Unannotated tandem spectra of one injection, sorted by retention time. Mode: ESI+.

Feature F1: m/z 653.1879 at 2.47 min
87.045 108
164.931 117
289.089 92
295.123 122
311.058 94
326.168 94
333.032 177
337.105 1000
337.180 147
338.009 156
338.118 186
339.015 184
340.261 108
369.038 133
417.977 92
424.976 161
451.066 94
452.968 106
487.164 138
501.080 131
508.272 115
537.183 108
540.875 131
557.144 92
608.685 110
609.170 99
635.250 115
651.115 126

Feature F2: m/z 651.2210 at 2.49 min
125.029 126
158.999 155
267.990 111
309.807 162
335.183 116
336.954 155
337.105 1000
338.107 251
352.931 133
365.082 109
365.134 114
372.924 147
403.862 121
453.048 109
455.009 106
459.016 111
461.930 104
487.783 118
488.846 138
503.212 116
509.146 116
518.179 114
535.093 114
543.092 138
550.263 135
587.003 152
610.638 121
641.966 104

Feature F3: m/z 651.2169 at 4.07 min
48.940 134
180.994 112
229.122 148
258.153 112
281.087 157
287.985 131
302.133 134
324.952 173
337.105 1000
337.160 119
338.125 288
339.081 115
340.125 131
343.163 143
344.184 117
345.140 105
355.944 204
357.186 141
365.132 124
391.066 138
406.178 129
439.847 194
452.147 122
474.874 129
516.908 148
581.305 110
603.311 129
649.365 108

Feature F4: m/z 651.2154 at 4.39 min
112.892 106
180.118 108
219.023 100
226.096 106
241.244 112
253.109 131
312.886 108
326.893 102
337.103 1000
338.104 133
338.170 122
339.113 98
341.152 112
379.974 120
392.041 106
399.134 110
401.162 110
424.877 106
439.876 106
450.192 98
453.225 131
485.944 131
501.104 135
540.292 108
544.959 108
552.886 108
600.302 102
649.339 106

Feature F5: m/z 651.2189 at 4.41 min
119.050 120
130.053 96
148.077 141
282.709 96
285.171 103
297.164 130
331.170 111
332.187 109
333.090 107
333.188 101
337.106 1000
338.110 182
339.110 132
340.176 136
365.142 99
368.877 115
375.076 111
395.299 107
424.074 126
430.979 101
434.796 128
461.092 124
463.220 107
503.020 117
554.818 105
604.210 103
632.222 113
636.247 128

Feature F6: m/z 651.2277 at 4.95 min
111.095 92
132.984 122
155.115 112
159.084 106
160.066 110
163.062 112
179.990 118
285.164 98
306.760 120
311.145 122
337.107 1000
338.106 214
355.238 96
385.176 98
387.230 100
403.302 114
414.416 98
416.137 92
421.242 100
425.860 98
429.000 135
432.056 114
460.149 90
505.018 106
529.973 137
543.123 90
555.113 92
615.164 94

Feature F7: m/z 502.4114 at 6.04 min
104.106 243
111.079 115
144.100 113
146.983 106
149.097 106
150.013 155
168.034 133
175.114 149
184.074 131
218.958 133
223.170 140
232.916 113
239.943 124
251.071 140
252.168 151
277.020 110
287.236 115
295.029 108
304.140 113
316.925 131
328.999 115
330.999 126
331.184 115
422.908 137
447.236 113
483.231 108
489.267 144
502.408 1000

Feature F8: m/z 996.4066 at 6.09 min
134.097 214
156.105 107
228.003 365
230.000 429
275.176 214
411.094 792
412.096 251
413.090 1000
413.136 111
414.096 168
463.396 107
471.241 474
472.259 152
565.146 272
584.321 183
585.326 209
655.163 109
720.240 201
721.234 135
722.234 171
723.248 164
726.240 119
727.225 112
881.328 810
882.323 315
883.324 401
885.320 137
922.026 159

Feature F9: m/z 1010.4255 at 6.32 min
228.001 140
230.000 254
275.177 324
276.175 139
324.172 108
411.094 862
412.092 214
413.090 684
414.095 99
485.258 276
579.155 84
581.176 77
598.338 355
599.346 121
667.102 80
734.262 186
735.264 130
736.255 170
736.312 103
737.261 158
743.247 84
895.340 1000
896.344 596
897.340 827
898.348 467
898.435 104
899.331 229
900.347 84

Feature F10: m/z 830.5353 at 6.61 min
104.107 327
186.868 91
326.096 85
343.097 106
370.207 91
371.167 100
397.230 134
411.246 100
445.272 325
446.276 85
462.258 102
482.354 96
488.099 96
499.335 89
504.246 129
504.342 1000
504.404 191
505.346 257
506.354 121
512.354 85
517.347 83
520.299 83
556.993 95
564.274 115
713.409 108
714.163 89
793.071 119
828.558 108

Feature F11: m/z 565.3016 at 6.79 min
97.062 85
111.043 130
137.066 99
140.070 87
146.969 97
149.024 95
197.141 103
211.164 105
212.986 170
229.049 93
231.007 140
251.020 95
268.813 103
280.841 95
291.235 123
304.012 97
337.103 117
339.287 1000
340.298 123
411.221 95
411.297 111
424.996 91
431.305 103
448.237 109
467.328 105
509.083 97
523.345 91
563.396 95

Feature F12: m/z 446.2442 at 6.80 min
73.903 36
111.083 35
123.081 38
171.038 102
171.058 34
171.089 32
172.039 32
174.113 42
176.152 35
179.074 49
187.115 34
215.082 34
233.147 39
265.289 31
268.130 51
283.874 53
330.288 35
334.023 34
340.029 32
343.023 38
360.153 42
385.188 34
394.276 46
399.277 47
407.144 35
414.210 32
437.079 33
446.244 1000

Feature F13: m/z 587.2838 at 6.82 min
104.106 119
111.083 123
140.070 117
171.125 126
179.907 113
181.026 101
207.122 101
251.080 101
253.135 119
261.103 121
276.071 105
277.182 111
292.863 115
303.267 107
326.189 154
329.162 113
337.118 144
363.211 125
365.240 105
381.192 140
388.182 154
391.219 105
418.225 109
444.269 128
465.045 152
530.212 105
536.340 105
587.282 1000

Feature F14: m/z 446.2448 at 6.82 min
80.947 89
108.089 95
137.096 105
148.084 64
154.058 89
171.039 130
172.047 66
179.079 95
187.048 96
204.149 61
215.023 96
217.115 114
218.142 84
231.166 90
231.919 80
233.068 96
251.187 83
264.093 81
267.089 75
275.164 77
304.952 83
329.212 66
348.189 68
368.019 81
395.236 137
405.165 80
430.315 80
446.244 1000

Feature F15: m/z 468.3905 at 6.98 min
83.086 134
90.068 132
98.099 136
122.101 103
126.101 110
135.000 95
136.088 95
141.077 132
168.040 94
177.111 108
195.045 92
241.195 99
268.201 97
280.185 97
294.315 1000
294.348 94
295.316 268
297.188 128
307.150 94
312.330 279
350.244 94
392.296 114
409.253 106
411.251 134
418.327 101
448.319 169
465.268 97
466.342 182

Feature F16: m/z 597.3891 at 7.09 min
121.103 112
135.116 100
154.030 111
165.094 100
169.105 82
183.126 85
194.999 102
209.129 124
221.155 100
242.286 94
250.919 82
263.143 84
317.191 85
321.182 1000
322.185 217
323.184 92
421.234 106
431.334 101
443.239 85
452.215 98
503.248 186
504.235 113
525.270 97
553.279 202
553.634 89
554.279 127
554.294 137
565.257 97

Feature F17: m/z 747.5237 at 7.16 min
84.083 107
96.921 96
259.970 87
271.280 98
293.131 83
315.014 81
325.737 90
327.235 103
337.103 89
350.262 92
357.235 90
358.141 112
367.317 94
369.255 89
371.091 132
437.927 90
459.280 85
459.736 87
474.276 81
484.345 92
511.121 107
529.433 83
577.324 107
591.229 83
621.274 107
649.478 89
729.586 94
747.519 1000

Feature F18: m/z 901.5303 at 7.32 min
111.123 106
126.089 98
175.156 127
203.967 106
209.129 93
256.266 147
262.255 218
263.259 112
266.923 99
322.990 214
366.040 139
366.080 129
367.070 94
384.037 268
413.219 91
441.742 91
454.140 94
500.483 158
501.482 135
518.492 1000
519.491 367
531.663 115
532.372 120
533.305 103
623.416 98
639.087 98
646.294 101
648.185 94

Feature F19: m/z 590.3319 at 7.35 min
86.058 138
95.929 170
104.108 1000
105.113 138
123.120 163
140.904 128
200.018 128
213.161 118
217.013 138
244.077 160
249.147 148
267.157 128
337.104 168
364.082 118
365.156 140
435.256 118
445.325 135
466.443 140
473.302 993
473.389 135
474.301 353
475.310 120
506.225 130
520.221 118
532.373 747
533.379 248
564.231 138
588.318 115

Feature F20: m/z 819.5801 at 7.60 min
100.952 68
108.053 53
131.087 63
138.069 53
143.074 68
143.146 56
189.093 54
195.101 126
205.994 52
222.194 65
248.129 70
251.156 51
357.077 60
359.285 53
370.318 56
372.206 58
374.900 77
411.254 51
413.203 72
428.285 59
443.143 54
495.270 56
499.104 66
595.190 58
607.474 54
673.453 61
818.075 63
819.582 1000

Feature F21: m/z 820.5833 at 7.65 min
80.954 107
104.011 85
143.143 80
147.065 75
164.921 84
231.054 75
243.127 70
279.229 71
282.846 85
293.227 102
299.915 69
326.214 70
338.206 74
341.148 71
373.211 199
375.219 78
391.235 80
396.141 70
419.331 87
437.278 88
471.277 98
487.256 75
493.285 73
495.307 69
640.641 71
764.398 71
779.053 74
820.583 1000

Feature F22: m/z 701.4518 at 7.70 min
87.975 77
98.987 92
106.079 77
123.039 79
126.930 95
163.078 74
197.080 86
203.054 77
247.768 96
265.150 82
266.151 98
281.891 105
311.998 79
337.102 99
343.281 91
354.146 81
371.159 138
372.199 73
373.211 1000
373.283 85
374.215 321
375.217 151
433.058 75
444.210 92
448.178 89
623.426 74
668.279 88
688.402 119

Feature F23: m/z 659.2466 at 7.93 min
96.923 119
109.102 116
149.136 95
161.122 97
178.096 99
184.118 89
196.088 87
227.194 90
242.128 99
279.118 102
320.396 89
365.184 94
406.940 95
424.263 87
435.062 87
463.216 107
481.211 87
485.174 87
590.389 92
599.229 156
599.280 151
627.217 266
628.218 181
630.265 90
641.248 161
642.246 89
657.399 127
659.247 1000

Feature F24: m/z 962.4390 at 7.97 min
81.072 126
140.066 109
175.132 139
314.153 120
351.178 101
352.195 112
354.969 109
365.100 95
383.278 109
404.129 105
446.005 103
446.055 101
495.880 99
513.091 97
550.775 145
565.247 97
574.143 120
631.252 101
637.315 130
640.183 105
681.384 118
725.763 103
761.636 137
762.415 105
886.319 126
912.057 118
917.757 116
962.442 1000

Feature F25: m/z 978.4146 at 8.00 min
147.056 85
157.105 101
163.063 111
215.155 87
331.923 85
337.100 93
341.810 117
349.062 149
359.188 123
361.852 81
365.146 83
368.713 87
382.894 95
422.823 89
427.993 79
442.988 99
481.303 85
505.292 89
535.424 115
541.795 93
544.983 121
585.233 95
702.208 97
713.962 91
829.411 117
851.760 85
862.585 85
978.413 1000

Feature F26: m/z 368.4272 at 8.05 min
85.105 153
101.074 124
107.087 79
119.085 151
127.114 122
142.077 57
145.100 84
161.180 55
186.124 158
213.107 110
225.173 144
243.088 151
243.131 103
243.966 110
247.096 105
258.917 100
259.106 57
262.168 100
268.260 136
291.928 93
304.040 96
365.214 86
368.427 1000

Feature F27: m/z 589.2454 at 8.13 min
101.968 54
104.007 50
111.116 51
117.091 55
131.096 51
142.901 50
153.087 55
167.040 55
170.966 56
176.017 53
193.087 51
210.849 50
242.852 51
293.169 60
368.282 54
389.911 50
445.229 50
461.255 52
472.223 59
485.232 110
503.247 54
514.313 56
529.219 135
529.301 50
530.228 132
531.235 147
547.237 52
589.243 1000

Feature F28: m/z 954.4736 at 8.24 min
175.135 115
215.035 107
223.099 129
246.078 120
263.253 133
324.175 142
349.827 124
378.255 118
442.833 126
528.245 131
534.637 122
563.174 124
594.157 129
597.374 107
607.434 113
610.470 137
638.384 100
639.294 118
659.796 102
715.470 105
738.391 100
770.262 107
826.544 100
838.595 142
841.373 159
921.470 120
936.459 107
954.476 1000

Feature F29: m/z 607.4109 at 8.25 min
82.944 51
111.045 70
111.066 55
121.102 61
132.126 71
140.907 53
142.941 63
164.937 63
179.143 60
180.112 64
211.086 51
271.168 52
312.956 64
329.121 60
336.093 66
353.196 59
376.282 51
379.280 51
387.806 54
396.426 57
460.273 67
515.345 74
516.353 60
533.149 52
536.284 59
547.212 60
548.608 52
607.411 1000

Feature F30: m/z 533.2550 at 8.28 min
89.092 260
123.045 253
171.078 205
187.074 238
201.866 198
203.031 220
251.045 198
303.195 234
324.003 227
337.110 201
350.113 271
363.207 242
413.344 205
433.207 220
447.278 242
460.119 227
473.220 209
476.217 201
499.121 216
501.220 271
507.234 231
507.268 245
508.281 275
515.242 1000
516.242 513
519.224 234
519.568 223
533.255 754

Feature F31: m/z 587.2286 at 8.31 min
98.981 214
105.070 208
115.056 186
122.071 199
135.130 193
140.117 180
171.120 180
173.138 239
175.150 189
189.040 196
197.082 239
223.060 202
230.146 202
237.164 196
248.131 193
277.205 227
483.215 556
487.203 230
499.221 224
500.219 283
511.209 447
512.268 214
526.547 189
527.207 348
528.214 326
543.240 202
544.260 239
587.229 1000

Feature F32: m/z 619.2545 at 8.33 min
131.089 138
137.057 101
140.068 111
184.979 104
188.071 102
189.089 116
197.080 108
198.864 102
209.084 102
231.121 108
241.108 99
283.124 101
320.264 129
345.177 113
347.270 97
497.277 173
502.237 180
513.182 104
515.251 109
519.175 102
528.209 109
541.219 120
543.235 132
546.232 115
559.239 101
587.230 300
588.229 161
619.257 1000

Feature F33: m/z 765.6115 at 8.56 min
105.068 101
107.088 99
221.081 108
235.923 102
287.253 95
302.091 94
318.112 90
349.117 90
353.080 122
353.259 95
399.908 111
402.300 299
402.373 102
403.294 106
404.261 92
431.833 110
445.153 104
455.301 111
462.387 97
464.205 124
479.389 90
517.341 92
583.271 97
623.197 92
628.194 95
645.264 164
646.329 92
765.612 1000

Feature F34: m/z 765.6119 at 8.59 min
105.078 71
116.075 102
126.103 99
131.084 79
134.069 85
135.123 98
148.007 81
175.040 72
175.063 80
176.154 81
198.108 85
205.042 77
241.117 75
244.935 80
245.153 70
258.821 85
300.222 85
301.832 80
356.288 70
365.149 70
402.300 336
422.319 95
461.368 82
645.263 73
658.356 94
699.161 85
763.533 86
765.610 1000

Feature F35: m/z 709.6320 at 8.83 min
365.304 163
366.307 69
367.320 1000
368.325 198
369.322 35

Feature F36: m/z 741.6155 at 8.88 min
116.074 74
123.125 76
123.951 66
173.154 62
181.082 63
198.122 61
203.031 63
219.217 75
306.871 65
339.062 75
345.044 69
367.317 127
368.324 75
380.316 371
381.320 97
400.282 63
409.178 79
429.206 74
439.395 94
440.388 60
485.257 65
574.362 61
601.247 60
612.471 60
673.200 67
680.523 75
739.559 63
741.613 1000

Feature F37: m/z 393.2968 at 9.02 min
90.974 103
103.014 87
121.033 149
138.103 87
139.042 114
149.024 1000
150.029 194
151.013 112
155.063 108
157.107 135
165.094 126
167.033 126
173.018 151
180.080 82
201.051 53
201.079 78
244.845 133
250.076 78
296.996 119
306.165 108
309.800 108
318.140 151
331.032 85
333.173 98
337.110 73
337.194 66
349.254 78
350.154 85

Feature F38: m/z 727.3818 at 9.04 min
101.064 67
102.072 70
148.009 68
181.133 68
184.123 89
223.093 68
224.122 72
254.822 88
260.173 65
316.003 65
337.106 1000
337.139 117
338.111 218
338.411 68
341.196 73
351.257 73
413.261 98
437.495 78
446.006 65
446.951 82
465.247 65
471.001 87
480.749 70
495.284 89
550.482 67
557.308 91
565.409 69
668.490 65

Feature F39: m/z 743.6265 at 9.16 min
107.967 81
111.123 92
116.069 124
226.953 112
248.996 86
265.257 104
295.190 87
313.308 100
321.207 105
323.098 91
325.923 107
337.105 82
343.774 81
346.263 87
346.951 82
350.973 119
380.314 269
381.325 244
413.122 87
439.387 232
439.451 84
441.407 81
443.222 96
447.295 89
448.186 81
471.311 102
602.296 84
743.628 1000

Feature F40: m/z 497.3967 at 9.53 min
135.116 71
147.012 75
151.018 120
163.149 92
165.056 91
175.043 74
176.067 78
191.035 72
197.068 74
202.859 89
205.028 68
206.893 77
207.216 78
211.103 78
218.923 68
235.054 96
255.169 79
267.076 77
271.315 97
298.348 70
307.303 78
337.107 130
337.154 77
338.113 71
339.113 103
494.560 181
495.567 152
497.397 1000

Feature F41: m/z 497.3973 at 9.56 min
80.949 160
111.068 102
122.066 111
123.043 138
124.088 105
132.046 109
152.002 120
171.037 107
184.884 107
185.133 125
188.085 114
196.149 167
197.912 143
239.085 127
253.040 196
309.106 114
320.787 107
365.174 236
366.172 107
412.217 127
419.197 147
433.128 116
441.303 138
442.816 118
469.272 111
494.567 339
495.565 372
497.394 1000

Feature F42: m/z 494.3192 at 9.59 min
47.026 122
136.090 139
156.898 169
175.137 146
177.108 129
177.169 202
183.837 174
214.851 151
244.845 127
254.050 169
258.815 132
263.118 125
271.057 158
309.109 348
319.144 137
339.179 137
363.157 132
365.167 1000
369.832 174
383.182 134
406.210 132
417.363 172
421.230 431
422.243 148
456.315 127
458.160 125
475.407 125
477.151 125

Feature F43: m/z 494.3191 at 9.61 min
111.123 344
124.044 425
137.056 350
137.136 338
141.098 331
149.133 350
193.195 338
207.070 363
214.257 331
217.162 356
218.268 494
231.145 444
239.146 406
244.870 338
260.124 356
287.145 344
326.954 338
346.211 388
353.267 400
358.769 388
365.171 394
366.168 694
376.027 350
383.183 625
421.230 1000
450.415 375
456.315 356
457.398 413

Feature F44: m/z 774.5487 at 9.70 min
95.088 42
101.895 38
109.031 41
117.093 38
164.929 40
183.118 39
245.222 37
271.133 50
277.182 36
316.137 42
336.991 42
342.781 43
355.134 38
369.837 36
389.009 48
389.193 42
439.210 46
453.294 44
454.785 38
482.411 38
486.269 57
495.784 49
500.473 45
518.489 40
530.043 37
632.793 40
674.837 40
774.551 1000

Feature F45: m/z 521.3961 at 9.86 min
95.084 135
105.074 112
138.908 106
142.938 176
173.084 178
189.169 98
203.933 112
211.047 110
214.991 127
217.083 94
221.149 119
237.106 131
248.173 110
258.824 90
261.184 278
270.315 119
290.954 127
294.058 90
297.278 94
320.232 102
359.146 90
385.184 96
389.181 112
418.200 127
456.451 106
480.499 98
518.584 129
521.398 1000

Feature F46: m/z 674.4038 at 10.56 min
101.074 114
136.982 121
153.114 166
162.997 104
176.066 119
178.123 119
184.887 99
187.124 104
196.871 112
218.915 117
226.955 99
235.125 115
261.222 99
266.862 106
305.946 104
341.284 110
346.008 106
346.119 121
385.172 101
400.211 114
421.251 121
440.189 97
474.047 101
557.589 143
558.489 894
559.389 102
559.488 1000
600.522 104

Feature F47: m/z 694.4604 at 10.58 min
99.082 150
121.102 117
130.094 155
133.100 112
139.082 216
163.081 117
207.183 142
226.949 110
234.117 117
255.230 123
291.151 119
309.283 131
310.130 110
327.146 112
334.987 121
343.905 146
354.124 110
381.231 112
390.945 119
431.013 127
558.485 1000
558.559 163
559.492 551
628.521 123
631.549 138
634.305 119
688.665 127
690.625 127

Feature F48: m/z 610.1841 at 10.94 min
149.046 152
167.056 143
221.087 107
222.084 138
225.045 121
233.027 100
239.096 373
240.094 246
266.996 96
268.985 148
281.051 125
285.010 436
287.012 120
290.080 88
299.062 585
300.059 129
301.063 127
328.077 93
344.978 88
355.069 1000
356.071 282
357.067 332
359.035 90
401.990 112
415.043 94
416.034 119
417.026 116
418.996 127

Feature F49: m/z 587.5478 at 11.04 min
90.978 116
130.168 137
135.005 123
147.014 116
148.010 123
162.998 165
168.997 128
169.038 132
172.099 144
187.039 169
189.010 132
201.112 130
216.923 137
222.953 176
266.847 153
288.939 132
290.069 118
290.936 123
295.152 128
331.958 123
333.252 123
337.108 211
342.864 148
343.100 139
389.169 146
531.461 121
555.313 139
587.549 1000

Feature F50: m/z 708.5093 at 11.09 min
132.989 132
158.020 130
172.117 120
196.866 120
202.867 150
219.117 116
226.954 158
259.096 114
261.042 116
309.285 116
362.983 118
390.790 134
439.198 168
495.265 501
496.262 170
544.157 120
551.328 770
552.331 385
553.338 295
580.533 122
590.548 134
602.335 132
606.440 126
607.393 1000
608.397 425
663.456 601
664.461 249
665.452 190

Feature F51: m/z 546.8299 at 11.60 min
102.076 433
105.015 362
128.093 397
162.996 418
163.093 376
171.013 418
175.956 383
176.069 404
181.082 390
186.100 426
193.084 362
196.867 426
205.002 461
211.091 383
216.926 1000
223.232 390
226.949 503
269.071 411
292.267 390
296.996 390
320.232 369
337.107 681
342.865 539
343.155 376
355.186 397
365.134 447
373.230 447
422.867 404

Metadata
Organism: Porites
Instrument: maXis
Study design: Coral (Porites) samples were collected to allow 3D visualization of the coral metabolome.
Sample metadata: material: coral tissue
Data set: 3D Coral Metabolomics
MassIVE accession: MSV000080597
